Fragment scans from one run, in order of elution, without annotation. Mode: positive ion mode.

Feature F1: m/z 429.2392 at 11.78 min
High: 429.241 | Mid: 102.128 | Low: 88.115,89.119,103.131,165.091,368.923,369.005,383.329,412.167

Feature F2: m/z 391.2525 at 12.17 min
High: 149.024 | Mid: 167.034,279.160 | Low: 57.073,71.088,113.133,121.029,261.149

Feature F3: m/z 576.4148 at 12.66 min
High: 576.412 | Mid: 102.129,559.386 | Low: 133.086,233.191,277.214,413.281,447.257,496.426,516.210

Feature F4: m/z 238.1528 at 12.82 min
High: 88.114,238.155 | Mid: 84.083,112.050,137.034,154.099,196.108,196.145,221.153 | Low: 154.061

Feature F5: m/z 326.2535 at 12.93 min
High: 88.114,326.251 | Mid: 102.128,239.157,265.952,265.999,266.974,284.159,309.190,309.232

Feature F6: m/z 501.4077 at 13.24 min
High: 88.114,501.407 | Mid: 102.130,413.265,466.291 | Low: 103.130,111.095,381.176,441.083,441.106

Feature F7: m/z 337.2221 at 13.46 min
High: 279.091,337.222 | Mid: 192.080,216.948,236.135,254.150,254.196,276.952,279.178,295.200

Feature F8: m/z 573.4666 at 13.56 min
High: 573.461 | Mid: 59.063 | Low: 88.113,384.314,413.265,415.265,453.192,513.136,513.210,556.421

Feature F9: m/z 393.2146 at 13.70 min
High: 149.023,150.027,151.029,393.210 | Mid: 167.033,168.038,169.038,280.164,281.165,332.956

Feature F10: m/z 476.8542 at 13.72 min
High: 86.097,88.114,271.126,296.909,345.092,352.192,414.944,417.030,432.967,440.873

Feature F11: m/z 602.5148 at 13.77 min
High: 88.113,602.514 | Mid: 212.118 | Low: 385.319,417.255,525.216,537.254,555.265,567.400,567.461

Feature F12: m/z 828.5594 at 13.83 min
High: 645.484,769.476 | Mid: 623.500

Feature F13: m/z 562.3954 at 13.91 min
High: 88.114,562.402 | Low: 102.130,359.166,482.399,504.217,527.895,545.376

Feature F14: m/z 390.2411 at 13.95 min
High: 88.114,102.129,276.896,294.916,329.962,355.292,390.243 | Mid: 264.028,346.025,373.308

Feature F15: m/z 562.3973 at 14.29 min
High: 88.114,562.399 | Low: 475.318,482.414,502.060,502.112,504.184,527.891,545.339,545.365

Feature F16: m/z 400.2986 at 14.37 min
High: 88.113 | Mid: 271.155,383.280 | Low: 102.129,121.066,165.090,209.119,339.971

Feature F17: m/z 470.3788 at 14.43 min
High: 88.113,102.130,385.175,393.252,411.254 | Mid: 100.119,140.967,339.151,349.947 | Low: 453.343

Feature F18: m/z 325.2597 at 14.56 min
High: 88.113,238.155,325.257 | Mid: 196.140,223.109,224.138,242.183,264.968,264.989,265.012

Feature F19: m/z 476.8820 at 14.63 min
High: 86.098,88.112,348.002,356.949,394.251,416.885,416.971,417.020,432.966,460.296

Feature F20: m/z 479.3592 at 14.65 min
High: 88.113,89.117

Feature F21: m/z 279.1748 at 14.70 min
High: 98.976,149.024,158.997,159.033,201.046 | Mid: 88.114,219.054,219.090 | Low: 205.087,219.018

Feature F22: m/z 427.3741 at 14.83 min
High: 88.114,102.128,185.118,323.025,340.266,344.990 | Mid: 132.141,139.114,262.979,383.248

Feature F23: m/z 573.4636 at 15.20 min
High: 573.463 | Mid: 59.063 | Low: 88.116,384.317,413.278,414.266,415.272,453.173,453.189,538.324

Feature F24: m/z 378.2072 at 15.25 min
High: 88.114,102.127,255.979,256.965,257.967,279.096 | Mid: 295.176,297.011,317.985,343.085

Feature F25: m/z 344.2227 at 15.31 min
High: 327.008,327.078 | Mid: 88.114,98.985,174.992,215.025,251.000,327.202 | Low: 152.062,251.046

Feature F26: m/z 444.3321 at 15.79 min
High: 185.117,315.182,427.309,427.378,444.333 | Mid: 88.114,102.129,139.112,297.242,315.255

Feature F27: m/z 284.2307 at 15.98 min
High: 88.114,239.148,284.234 | Mid: 159.148,183.114,197.131,199.179,201.159,224.020,267.146

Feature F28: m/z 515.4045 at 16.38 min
High: 88.114,102.129,125.108,143.016,329.214,413.265,414.266,437.208,455.222 | Mid: 115.021

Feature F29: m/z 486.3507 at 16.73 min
High: 88.114,486.354 | Low: 59.062,102.128,269.111,316.188,322.014,357.157,401.177,426.157

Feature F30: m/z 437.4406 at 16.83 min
High: 88.113,256.965,377.198,437.444 | Mid: 149.023,150.028,350.343,377.245,392.289 | Low: 102.130

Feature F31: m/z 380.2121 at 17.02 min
High: 102.129,259.939,279.095,380.215 | Mid: 88.113,195.119,251.050,319.878,320.003,363.310

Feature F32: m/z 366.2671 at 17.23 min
High: 88.114,279.093 | Mid: 201.046 | Low: 223.104,265.125,265.166,306.156,324.195,349.284

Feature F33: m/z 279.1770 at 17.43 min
High: 98.976,149.023,158.996,159.033,219.054 | Mid: 88.113,201.046,219.090 | Low: 205.086,219.016

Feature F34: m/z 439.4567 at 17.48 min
High: 88.114,439.463 | Mid: 102.130,352.359,357.141,398.288,422.346 | Low: 338.197,352.226,357.202

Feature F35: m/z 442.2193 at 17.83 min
High: 88.114,102.129,442.218 | Mid: 100.110,217.928,319.893,407.250,425.304 | Low: 89.119,327.287

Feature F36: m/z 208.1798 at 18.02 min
High: 124.087,149.061,166.089,166.131,208.178 | Mid: 106.968,107.049,107.061,115.073,191.161

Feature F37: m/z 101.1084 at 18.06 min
High: 59.064,84.091,101.110 | Mid: 55.056,56.062 | Low: 54.044,54.988,56.984,83.000,83.087

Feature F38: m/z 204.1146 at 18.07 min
High: 84.000,101.007,102.011,102.969,103.957,127.957,143.996,144.055,169.966,186.994

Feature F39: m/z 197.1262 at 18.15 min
High: 72.939,113.035,113.949,114.950,152.932,155.082,155.117,155.979 | Mid: 70.961,155.998

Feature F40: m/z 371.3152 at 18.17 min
High: 59.064,88.114,129.058,284.156,354.194,371.319 | Mid: 101.059,102.126,111.045,287.120

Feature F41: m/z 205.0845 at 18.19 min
High: 84.995,103.007,118.086,145.055,169.966,187.995,205.087 | Mid: 127.955,145.013,187.002

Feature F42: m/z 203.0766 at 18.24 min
High: 82.999,101.010,143.055 | Mid: 84.003,101.948,143.021,161.973 | Low: 111.003,119.022,161.065

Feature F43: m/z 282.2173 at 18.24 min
High: 162.008,180.978 | Mid: 88.115,98.975,181.100,181.137,199.145,222.011,223.105,223.126

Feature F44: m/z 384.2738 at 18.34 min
High: 88.113,217.964,227.127,255.122,323.978,323.994,367.229,367.270,384.276 | Mid: 283.130

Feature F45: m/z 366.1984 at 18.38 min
High: 88.113,279.094,366.201 | Mid: 201.042,218.035,223.109,265.129,282.179,306.142,324.189

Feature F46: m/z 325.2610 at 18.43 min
High: 88.114,208.166,264.954,265.037,308.261 | Mid: 158.995,180.172,220.966,223.110,224.070

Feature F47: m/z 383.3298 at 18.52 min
High: 322.991,383.331 | Mid: 130.933,172.980,218.947 | Low: 88.114,234.982,256.965,278.969,339.004

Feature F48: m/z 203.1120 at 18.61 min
High: 82.999,101.010,143.018,143.055,203.114 | Mid: 101.949,161.067 | Low: 142.977,161.964,185.094

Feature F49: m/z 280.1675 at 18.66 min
High: 98.976,99.980,158.996,159.033,160.000,160.035,202.050,280.164 | Mid: 220.058,238.155

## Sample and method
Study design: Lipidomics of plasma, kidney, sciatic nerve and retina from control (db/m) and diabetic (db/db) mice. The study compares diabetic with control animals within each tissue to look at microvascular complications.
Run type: pooled QC
Project: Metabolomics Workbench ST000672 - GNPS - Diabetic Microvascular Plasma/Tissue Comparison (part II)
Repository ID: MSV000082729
